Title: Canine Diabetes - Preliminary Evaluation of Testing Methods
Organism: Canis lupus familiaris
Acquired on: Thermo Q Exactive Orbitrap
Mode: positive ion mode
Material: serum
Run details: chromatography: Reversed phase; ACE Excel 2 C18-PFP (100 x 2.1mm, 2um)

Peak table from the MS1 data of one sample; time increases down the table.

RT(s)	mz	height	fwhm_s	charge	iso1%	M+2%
43	265.0684	8.6e5	1	-	-	-
43	349.1209	5.9e5	2	-	-	-
43	202.7464	4.8e5	1	-	-	-
43	380.1064	3.1e5	2	2	29	-
43	328.0660	2.6e5	1	-	-	-
43	114.5622	1.1e6	1	-	-	-
43	289.0907	7.0e5	2	-	-	-
43	203.3542	5.6e5	1	-	-	-
43	222.0966	5.5e5	2	-	-	-
43	343.1224	5.0e5	2	-	-	-
44	204.0856	1.3e6	2	-	-	-
44	171.0888	9.1e5	2	-	-	-
44	210.0862	4.9e5	1	-	-	-
44	111.0802	3.1e5	1	-	-	-
44	167.0209	3.0e5	1	-	-	-
44	298.0611	2.8e5	2	-	-	-
44	315.1267	1.1e6	1	-	-	-
44	247.0592	5.8e5	2	-	-	-
44	186.0759	4.8e5	2	-	-	-
44	81.0335	4.5e5	2	-	-	-
44	360.1489	4.0e5	2	-	-	-
44	91.0388	3.9e5	2	-	-	-
44	100.0392	3.1e5	2	-	-	-
44	131.0469	2.5e5	1	-	-	-
44	343.1411	2.2e5	2	-	-	-
44	73.0283	1.7e5	3	-	-	-
44	115.0387	9.6e5	2	-	-	-
44	87.0439	6.9e5	3	-	-	-
44	168.0649	6.3e5	2	-	-	-
44	365.1044	5.3e5	6	-	-	-
44	357.1062	5.0e5	1	-	-	-
44	247.0413	4.2e5	1	-	-	-
44	183.0856	4.1e5	2	-	-	-
44	290.5771	4.0e5	2	-	-	-
44	157.1220	3.8e5	34	-	-	-
44	337.1707	3.0e5	1	-	-	-
44	179.0545	2.2e5	1	-	-	-
44	157.1698	1.1e6	2	-	-	-
44	407.0740	3.8e5	1	-	-	-
44	409.1113	3.4e5	2	-	-	-
44	135.0647	2.3e5	1	-	-	-
44	131.0471	1.9e5	1	-	-	-
44	263.0724	8.3e5	2	-	-	-
44	229.0488	4.5e5	2	-	-	-
44	300.1286	3.0e5	2	-	-	-
44	129.0656	2.5e5	2	-	-	-
44	273.0776	2.4e5	1	-	-	-
45	274.0892	5.0e5	2	-	-	-
45	86.0599	3.0e5	5	-	-	-
45	244.1281	2.8e5	1	-	-	-
45	233.0621	2.6e5	2	-	-	-
45	385.1438	2.1e5	2	-	-	-
45	218.1494	1.4e6	2	-	-	-
45	252.1071	1.1e6	2	1	8	-
45	468.1403	4.8e5	1	-	-	-
45	234.0966	3.6e5	2	-	-	-
45	266.1097	2.4e5	1	-	-	-
45	263.0844	8.7e5	2	-	-	-
45	296.0653	6.1e5	2	-	-	-
45	170.0243	2.5e5	2	-	-	-
45	121.5699	2.4e5	1	-	-	-
45	332.1440	2.3e5	2	-	-	-
45	212.1023	1.8e5	1	-	-	-
45	170.0418	7.9e5	2	1	5	-
45	83.0215	7.8e5	4	-	-	-
45	102.0660	3.8e5	3	-	-	-
45	376.0834	2.4e5	1	-	-	-
45	95.0599	2.1e5	1	-	-	-
45	175.0820	2.0e5	1	-	-	-
45	334.1034	2.0e5	1	-	-	-
45	309.1282	1.4e6	2	1	17	-
45	154.1335	9.8e5	1	1	6	-
45	263.1106	7.9e5	2	-	-	-
45	161.0918	2.0e5	2	-	-	-
46	149.0264	1.4e6	3	-	-	-
46	205.1541	8.6e5	2	1	5	-
46	302.1336	4.2e5	1	-	-	-
46	210.9673	2.1e5	2	-	-	-
46	124.0365	1.8e5	1	-	-	-
46	220.1051	1.2e6	2	-	-	-
46	252.1335	5.0e5	1	-	-	-
46	178.1070	4.7e5	2	-	-	-
46	75.0262	2.4e5	3	-	-	-
46	240.1309	2.2e5	2	-	-	-
46	363.1298	7.1e5	1	1	13	-
46	331.0962	5.8e5	2	-	-	-
46	325.0546	2.5e5	2	-	-	-
46	445.0850	2.3e5	3	-	-	-
46	373.1795	5.8e5	1	1	17	-
46	173.0552	5.0e5	2	-	-	-
46	201.9832	3.4e5	3	-	-	-
46	358.2071	2.9e5	1	-	-	-
46	80.9478	2.8e5	2	-	-	-
46	191.0659	1.8e5	2	-	-	-
46	156.0417	1.4e6	1	-	-	-
46	305.1132	1.4e6	1	-	-	-
46	164.1279	1.2e6	1	-	-	-
46	315.1627	1.1e6	1	-	-	-
46	210.0164	9.3e5	2	1	4	-
46	308.2169	4.7e5	1	-	-	-
46	305.2174	4.0e5	1	-	-	-
46	351.1970	3.4e5	2	-	-	-
46	341.1479	3.3e5	2	-	-	-
46	255.1066	2.6e5	2	-	-	-
46	384.0622	2.2e5	2	-	-	-
47	220.0662	7.5e5	2	-	-	-
47	265.0221	5.1e5	4	1	7	-
47	177.0993	5.0e5	2	-	-	-
47	217.1288	3.8e5	1	-	-	-
47	155.1060	2.0e5	5	-	-	-
47	169.0518	1.9e5	2	-	-	-
47	75.0440	8.8e5	2	-	-	-
47	164.0914	7.8e5	4	-	-	-
47	74.0233	5.1e5	3	-	-	-
47	281.2060	4.0e5	1	-	-	-
47	70.0650	2.6e5	2	-	-	-
47	119.0336	8.0e5	2	-	-	-
47	113.0708	5.7e5	3	-	-	-
47	273.1199	2.7e5	1	-	-	-
47	76.0392	2.0e5	5	-	-	-
47	357.0692	1.9e5	2	-	-	-
47	115.0754	7.8e5	8	-	-	-
47	177.0066	7.0e5	2	-	-	-
47	208.0811	3.8e5	2	-	-	-
47	251.1959	2.4e5	1	-	-	-
47	133.0966	2.2e5	3	-	-	-
47	219.0830	2.1e5	2	-	-	-
47	282.1174	2.0e5	3	-	-	-
47	137.0444	1.9e5	2	-	-	-
47	270.9653	1.8e5	2	-	-	-
47	156.0357	5.0e5	2	-	-	-
47	122.0318	2.7e5	1	-	-	-
47	112.0282	2.3e5	1	-	-	-
47	104.5279	2.0e5	2	-	-	-
47	230.0627	1.7e5	2	-	-	-
47	145.0259	5.3e5	2	-	-	-
47	88.0756	4.6e5	7	-	-	-
47	185.1532	1.8e5	3	-	-	-
48	332.0936	3.6e5	2	-	-	-
48	238.9906	3.4e5	2	-	-	-
48	279.0653	3.0e5	1	-	-	-
48	200.0435	2.6e5	3	-	-	-
48	203.0146	7.9e5	2	-	-	-
48	131.0561	6.8e5	2	-	-	-
48	160.0477	5.3e5	2	-	-	-
48	127.0752	4.6e5	81	-	-	-
48	360.1489	3.4e5	2	-	-	-
48	248.9463	2.8e5	2	-	-	-
48	73.0396	2.6e5	2	-	-	-
48	95.5227	2.6e5	2	-	-	-
48	138.0239	2.2e5	2	-	-	-
48	101.0233	2.2e5	4	-	-	-
48	173.0918	2.0e5	5	-	-	-
48	310.1123	9.0e5	3	1	9	-
48	140.0289	8.0e5	2	-	-	-
48	243.0031	6.4e5	2	-	-	-
48	129.0907	5.7e5	25	-	-	-
48	168.0428	4.6e5	2	-	-	-
48	113.0232	4.6e5	296	-	-	-
48	268.0557	4.3e5	2	-	-	-
48	352.2427	3.6e5	1	-	-	-
48	317.0940	2.8e5	1	-	-	-
48	160.0962	2.7e5	2	-	-	-
48	192.9789	2.7e5	2	-	-	-
48	99.0185	2.6e5	2	-	-	-
48	284.1331	2.2e5	1	-	-	-
48	289.0444	2.1e5	2	-	-	-
48	88.0505	2.1e5	1	-	-	-
48	377.0594	1.9e5	1	-	-	-
48	113.0317	5.9e5	2	-	-	-
48	109.1009	2.3e5	5	-	-	-
48	83.0490	2.2e5	5	-	-	-
48	178.0889	2.0e5	1	-	-	-
48	189.0336	7.4e5	2	-	-	-
48	178.0242	7.0e5	2	-	-	-
48	149.0338	4.4e5	1	-	-	-
48	186.0753	2.6e5	2	-	-	-
48	177.1592	2.5e5	1	-	-	-
48	258.9750	2.2e5	1	-	-	-
48	186.0103	2.0e5	1	-	-	-
48	231.0830	1.7e5	1	-	-	-
49	137.5264	1.0e6	2	-	-	-
49	105.0674	3.4e5	2	-	-	-
49	113.0960	2.5e5	4	-	-	-
49	218.1489	1.9e5	1	-	-	-
49	271.0672	1.8e5	2	-	-	-
49	114.0550	4.6e5	9	-	-	-
49	260.0578	3.0e5	1	-	-	-
49	338.1547	2.3e5	2	-	-	-
49	292.1018	2.2e5	1	-	-	-
49	182.1018	1.3e6	3	-	-	-
49	206.0453	3.0e5	2	-	-	-
49	131.0699	2.8e5	7	-	-	-
49	119.5155	2.7e5	2	-	-	-
49	244.0784	2.6e5	2	-	-	-
49	272.1336	2.5e5	2	-	-	-
49	184.0492	2.4e5	1	-	-	-
49	136.5073	2.0e5	2	-	-	-
49	117.0129	1.8e5	1	-	-	-
49	184.0633	1.4e6	2	-	-	-
49	85.0283	9.4e5	2	-	-	-
49	191.1020	8.4e5	2	-	-	-
49	146.0809	8.3e5	4	-	-	-
49	165.0754	6.8e5	4	-	-	-
49	177.0864	3.4e5	2	-	-	-
49	148.0425	3.1e5	2	-	-	-
49	152.0466	3.0e5	1	-	-	-
49	162.1120	2.8e5	2	-	-	-
49	106.0498	2.3e5	1	-	-	-
49	328.1047	1.9e5	2	-	-	-
49	139.5307	9.2e5	8	-	-	-
49	125.0232	4.8e5	2	-	-	-
49	105.1040	2.9e5	3	-	-	-
50	143.0411	9.8e5	2	-	-	-
50	81.5204	5.1e5	1	-	-	-
50	192.0460	3.8e5	2	-	-	-
50	81.0334	3.0e5	2	-	-	-
50	233.0623	3.0e5	2	-	-	-
50	156.0261	2.8e5	2	-	-	-
50	189.0727	1.8e5	2	-	-	-
50	111.0552	8.1e5	2	-	-	-
50	275.1340	7.8e5	2	1	10	-
50	111.0439	5.7e5	7	-	-	-
50	249.0274	5.4e5	3	-	-	-
50	99.0552	4.1e5	9	-	-	-
50	172.9561	3.7e5	16	-	-	-
50	264.9995	3.3e5	2	-	-	-
50	243.1825	2.8e5	2	-	-	-
50	134.0444	8.0e5	2	-	-	-
50	173.0416	6.3e5	5	-	-	-
50	246.1802	5.1e5	1	-	-	-
50	130.5253	4.8e5	5	-	-	-
50	140.5383	4.6e5	3	-	-	-
50	122.5276	4.0e5	3	-	-	-
50	89.0345	3.0e5	21	-	-	-
50	74.0712	2.7e5	2	-	-	-
50	157.0855	2.4e5	18	-	-	-
50	133.0493	1.1e6	3	-	-	-
50	204.0293	4.2e5	2	-	-	-
50	125.0958	3.9e5	21	-	-	-
50	159.0622	3.4e5	3	-	-	-
50	226.0550	3.4e5	2	-	-	-
50	124.5252	3.3e5	3	-	-	-
50	185.0413	2.2e5	2	-	-	-
50	119.0696	2.1e5	3	-	-	-
50	307.0991	2.1e5	1	-	-	-
51	277.0886	4.7e5	4	-	-	-
51	384.1431	3.2e5	1	-	-	-
51	71.0726	2.4e5	2	-	-	-
51	299.1256	2.2e5	1	-	-	-
51	160.0341	8.3e5	2	-	-	-
51	81.5204	6.9e5	1	-	-	-
51	200.0229	6.2e5	2	-	-	-
51	205.0815	5.5e5	2	-	-	-
51	192.5752	4.8e5	1	-	-	-
51	152.0427	3.4e5	2	-	-	-
51	245.1236	3.2e5	1	-	-	-
51	263.0725	1.9e5	1	-	-	-
51	137.0802	4.8e5	2	-	-	-
51	266.1229	4.4e5	3	-	-	-
51	91.0274	3.5e5	4	-	-	-
51	251.1105	3.0e5	1	-	-	-
51	154.0264	2.6e5	2	-	-	-
51	335.0933	2.6e5	2	-	-	-
51	188.1750	2.3e5	1	-	-	-
51	315.0854	2.2e5	1	-	-	-
51	211.0432	1.0e6	2	-	-	-
51	134.0319	4.5e5	1	-	-	-
51	257.0733	1.1e6	2	-	-	-
51	147.0219	1.0e6	2	-	-	-
51	365.1042	6.7e5	2	-	-	-
51	87.0440	6.1e5	19	-	-	-
51	134.0267	5.9e5	2	-	-	-
51	227.1137	4.2e5	1	-	-	-
51	131.0813	2.3e5	1	-	-	-
51	253.1152	2.0e5	2	-	-	-
51	259.1393	2.0e5	2	-	-	-
51	103.0499	4.9e5	3	-	-	-
51	143.5264	3.3e5	2	-	-	-
51	151.0471	2.9e5	1	-	-	-
51	127.1115	2.5e5	23	-	-	-
52	246.1437	4.0e5	2	-	-	-
52	167.0565	2.2e5	2	-	-	-
52	360.1494	2.2e5	2	-	-	-
52	215.9952	1.8e5	2	-	-	-
52	74.0600	4.8e5	17	-	-	-
52	151.0389	3.7e5	8	-	-	-
52	199.0630	2.7e5	2	-	-	-
52	161.0918	8.2e5	2	-	-	-
52	330.1386	1.9e5	1	-	-	-
52	137.5264	1.8e5	1	-	-	-
52	126.9894	1.7e5	14	-	-	-
52	102.0336	6.7e5	3	-	-	-
52	149.9400	3.2e5	16	-	-	-
52	113.0963	2.0e5	3	-	-	-
52	86.0600	1.9e5	4	-	-	-
52	172.0711	1.8e5	1	-	-	-
52	278.0796	7.4e5	2	-	-	-
52	91.0275	5.4e5	4	-	-	-
53	188.1024	4.5e5	3	-	-	-
53	187.0707	1.8e5	2	-	-	-
53	106.0861	1.2e6	2	1	4	-
53	183.0758	6.8e5	2	-	-	-
53	138.0785	6.5e5	2	-	-	-
53	181.1538	4.6e5	1	-	-	-
53	158.0026	4.4e5	19	-	-	-
53	115.0390	4.0e5	18	-	-	-
53	286.1137	3.4e5	2	-	-	-
53	144.9918	2.6e5	3	-	-	-
53	263.1453	1.3e6	2	1	11	-
53	207.1446	1.1e6	2	1	5	-
53	107.5865	2.7e5	2	-	-	-
53	216.0286	2.5e5	2	-	-	-
53	104.0341	2.7e5	2	-	-	-
53	83.0603	1.4e6	12	-	-	-
53	88.0391	4.0e5	6	-	-	-
53	205.1177	4.0e5	2	-	-	-
53	98.0574	3.8e5	2	-	-	-
53	139.0750	2.5e5	4	-	-	-
53	277.1214	2.5e5	2	-	-	-
53	285.1274	1.8e5	2	-	-	-
53	126.9981	1.8e5	2	-	-	-
54	277.0887	6.4e5	2	-	-	-
54	72.0551	2.9e5	2	-	-	-
54	272.0754	1.7e5	2	-	-	-
54	143.1065	4.4e5	49	-	-	-
54	93.0546	2.5e5	3	-	-	-
54	87.0784	2.0e5	2	-	-	-
54	144.0764	2.0e5	1	-	-	-
54	272.1331	9.6e5	2	-	-	-
54	70.0125	8.8e5	6	-	-	-
54	147.0305	3.6e5	2	-	-	-
54	245.1348	1.2e6	2	-	-	-
54	156.0358	8.9e5	2	2	12	-
54	167.0123	6.4e5	21	-	-	-
54	255.1065	4.5e5	2	-	-	-
54	86.0711	4.2e5	1	-	-	-
54	231.1443	3.8e5	2	-	-	-
54	267.1165	2.6e5	1	-	-	-
54	98.5119	2.4e5	15	-	-	-
54	131.0813	2.4e5	3	-	-	-
54	339.0584	2.2e5	2	-	-	-
54	134.5736	1.7e5	2	-	-	-
54	130.0861	1.3e6	3	-	-	-
54	141.0907	3.8e5	21	-	-	-
54	167.5439	3.2e5	2	-	-	-
54	274.1173	2.5e5	1	-	-	-
54	226.0813	2.4e5	2	-	-	-
54	106.9917	1.9e5	4	-	-	-
54	214.0507	1.7e5	2	-	-	-
55	88.5206	1.9e5	4	-	-	-
55	86.0712	5.8e5	2	-	-	-
55	211.0430	4.4e5	3	-	-	-
55	143.5261	3.8e5	2	-	-	-
55	143.0561	3.0e5	3	-	-	-
55	243.1444	2.8e5	3	-	-	-
55	123.0438	2.2e5	17	-	-	-
55	198.0181	4.1e5	2	-	-	-
55	173.0915	3.3e5	3	-	-	-
55	128.5207	3.1e5	2	-	-	-
55	152.0218	2.9e5	2	-	-	-
55	186.9558	2.7e5	15	-	-	-
55	160.0712	2.4e5	2	-	-	-
55	125.0595	2.3e5	18	-	-	-
55	189.0613	1.2e6	2	-	-	-
55	142.0243	6.4e5	2	-	-	-
55	137.5262	1.7e5	2	-	-	-
55	206.0877	3.7e5	3	-	-	-
55	161.8951	2.0e5	2	-	-	-
55	162.3270	1.8e5	1	-	-	-
55	110.0086	1.8e5	14	-	-	-
55	191.1021	1.7e5	2	-	-	-
56	186.0869	5.1e5	2	-	-	-
56	139.0625	4.6e5	3	-	-	-
56	184.0599	4.5e5	2	-	-	-
56	299.1594	3.4e5	3	-	-	-
56	258.1077	3.3e5	2	-	-	-
56	203.0334	3.0e5	2	-	-	-
56	119.0814	6.7e5	3	-	-	-
56	323.2166	6.3e5	2	1	17	-
56	176.9714	2.9e5	11	-	-	-
56	82.0263	2.7e5	10	-	-	-
56	205.0811	2.6e5	2	-	-	-
56	185.0231	2.5e5	3	-	-	-
56	123.5941	2.3e5	2	-	-	-
56	184.0939	8.1e5	3	1	9	-
56	279.1906	2.0e5	2	-	-	-
56	163.1095	6.7e5	2	-	-	-
56	146.0808	4.6e5	3	-	-	-
56	200.9952	4.2e5	4	-	-	-
56	108.5364	4.2e5	3	-	-	-
56	177.9793	2.6e5	4	-	-	-
56	97.0759	2.6e5	2	-	-	-
56	111.0392	2.3e5	12	-	-	-
57	85.0284	6.1e5	91	-	-	-
57	115.0501	2.0e5	6	-	-	-
57	143.0312	4.5e5	5	-	-	-
57	210.0602	4.1e5	2	-	-	-
57	171.9916	3.4e5	19	-	-	-
57	121.0495	2.2e5	2	-	-	-
